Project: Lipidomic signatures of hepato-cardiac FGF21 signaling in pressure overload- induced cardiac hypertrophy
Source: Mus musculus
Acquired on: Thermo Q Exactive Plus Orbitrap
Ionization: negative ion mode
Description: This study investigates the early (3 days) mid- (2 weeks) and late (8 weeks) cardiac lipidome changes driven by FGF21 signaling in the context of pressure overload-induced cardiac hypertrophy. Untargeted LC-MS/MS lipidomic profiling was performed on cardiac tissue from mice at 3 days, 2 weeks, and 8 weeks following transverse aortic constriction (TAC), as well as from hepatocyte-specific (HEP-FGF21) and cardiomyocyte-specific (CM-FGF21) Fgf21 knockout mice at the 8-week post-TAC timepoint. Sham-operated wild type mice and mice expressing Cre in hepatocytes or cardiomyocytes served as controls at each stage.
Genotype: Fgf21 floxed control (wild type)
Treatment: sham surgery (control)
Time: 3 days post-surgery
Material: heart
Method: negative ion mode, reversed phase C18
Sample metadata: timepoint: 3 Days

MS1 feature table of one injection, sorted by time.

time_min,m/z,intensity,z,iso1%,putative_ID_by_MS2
16.47,219.8747,3.8e5,-,-,
16.48,243.9529,7.9e5,-,-,
16.50,340.9408,4.0e5,1,24,
16.53,258.9009,1.6e6,-,-,
16.56,172.8291,6.0e5,-,-,
16.57,201.9399,3.0e5,-,-,
16.58,163.8391,3.6e6,-,-,
16.58,165.8361,3.5e6,-,-,
16.58,167.8332,1.1e6,-,-,
16.58,193.9257,4.6e5,-,-,
16.58,293.1762,3.0e5,1,21,C17H25O4-
16.60,173.8680,4.0e5,-,-,
16.60,242.1760,3.0e5,1,18,
16.62,170.8321,1.2e6,1,5,
16.64,200.8580,5.1e6,-,-,
16.64,216.8797,1.9e6,-,-,
16.64,201.8581,1.3e6,1,5,
16.64,220.8867,1.2e6,-,-,
16.64,219.8747,9.1e5,-,-,
16.64,222.8838,8.0e5,-,-,
16.64,218.8752,5.3e5,-,-,
16.64,194.8524,4.7e5,-,-,
16.64,198.8635,4.7e5,-,-,
16.64,259.9010,3.6e5,-,-,
16.72,243.9529,1.1e6,-,-,
16.73,340.9408,6.1e5,1,23,
16.73,199.8502,3.2e5,-,-,
16.86,198.9034,4.9e5,-,-,
16.88,258.9009,1.2e6,-,-,
16.88,173.8812,3.9e5,-,-,
16.88,168.8351,7.2e5,-,-,
16.90,165.8362,3.9e6,-,-,
16.90,167.8332,1.2e6,-,-,
16.90,175.8650,3.3e5,-,-,
16.90,202.9388,3.2e5,-,-,
16.90,183.8969,3.2e5,-,-,
16.90,174.9550,3.0e5,-,-,
16.92,163.8391,3.9e6,-,-,
16.92,222.8838,8.8e5,-,-,
16.92,234.8196,6.3e5,-,-,
16.92,173.8680,4.6e5,-,-,
16.92,204.9396,4.5e5,-,-,
16.92,242.1760,3.1e5,1,19,
16.95,190.8583,4.7e6,-,-,
16.95,192.8554,3.2e6,-,-,
16.95,170.8321,1.1e6,1,6,
16.95,194.8525,5.6e5,-,-,
16.95,197.9623,4.1e5,-,-,
16.95,218.8769,3.1e5,-,-,
16.96,258.9009,1.3e6,-,-,
16.96,171.8842,1.2e6,-,-,
16.96,219.8747,1.0e6,-,-,
16.96,189.8605,7.4e5,-,-,
16.96,195.8543,4.1e5,-,-,
16.96,191.8575,4.0e5,-,-,
16.96,220.8724,3.0e5,-,-,
17.11,219.8322,3.8e5,-,-,
17.20,197.8071,3.8e5,-,-,
17.21,340.9408,5.1e5,1,20,
17.21,247.8922,4.1e5,-,-,
17.22,219.8747,9.9e5,-,-,
17.22,194.8524,5.2e5,-,-,
17.24,197.8513,5.1e5,-,-,
17.25,243.8993,8.3e6,-,-,
17.25,190.8583,5.2e6,-,-,
17.25,192.8553,3.6e6,-,-,
17.25,217.8776,3.3e6,-,-,
17.25,163.8391,3.2e6,-,-,
17.25,245.8947,3.1e6,-,-,
17.25,165.8361,3.0e6,-,-,
17.25,216.8798,2.2e6,-,-,
17.25,244.8970,2.1e6,1,8,
17.25,258.9009,1.4e6,-,-,
17.25,171.8842,1.3e6,-,-,
17.25,170.8321,1.1e6,1,6,
17.25,212.9102,1.1e6,-,-,
17.25,189.8605,1.0e6,-,-,
17.25,167.8332,1.0e6,-,-,
17.25,168.8351,7.6e5,-,-,
17.25,218.8753,6.0e5,-,-,
17.25,191.8575,4.8e5,-,-,
17.25,234.8196,4.6e5,-,-,
17.25,173.8812,4.5e5,-,-,
17.25,218.8768,3.7e5,-,-,
17.25,220.8724,3.6e5,-,-,
17.25,197.9623,3.2e5,-,-,
17.25,164.8383,3.0e5,-,-,
17.53,340.9409,3.0e5,1,18,
17.54,220.8868,6.7e5,-,-,
17.54,222.8839,4.3e5,-,-,
17.71,212.9102,3.8e5,-,-,
17.79,192.8554,3.6e5,-,-,
17.82,220.8868,5.5e5,-,-,
17.82,212.9102,3.7e5,-,-,
17.82,222.8839,3.5e5,-,-,
18.20,220.8868,4.1e5,-,-,
18.39,1258.1258,7.8e5,1,104,
18.42,197.8071,2.0e6,-,-,
18.42,195.8101,1.5e6,-,-,
18.42,220.8868,4.0e5,-,-,
18.42,153.8674,3.4e5,-,-,
18.43,199.8042,9.7e5,1,3,
18.58,1326.1886,3.1e5,1,112,
18.98,231.9314,4.4e5,-,-,
18.99,170.8322,8.8e5,-,-,
18.99,168.8352,5.7e5,-,-,
18.99,172.8292,4.6e5,-,-,
19.03,248.9605,3.0e5,-,-,
19.06,397.8896,3.7e5,-,-,
19.12,340.9407,4.8e5,1,20,
19.13,312.8366,4.1e5,1,23,
19.14,215.8453,6.2e5,-,-,
19.14,326.8888,3.3e5,1,20,
19.15,259.9010,5.9e5,1,8,
19.16,287.9038,3.9e5,1,24,
19.17,202.8562,4.2e5,-,-,
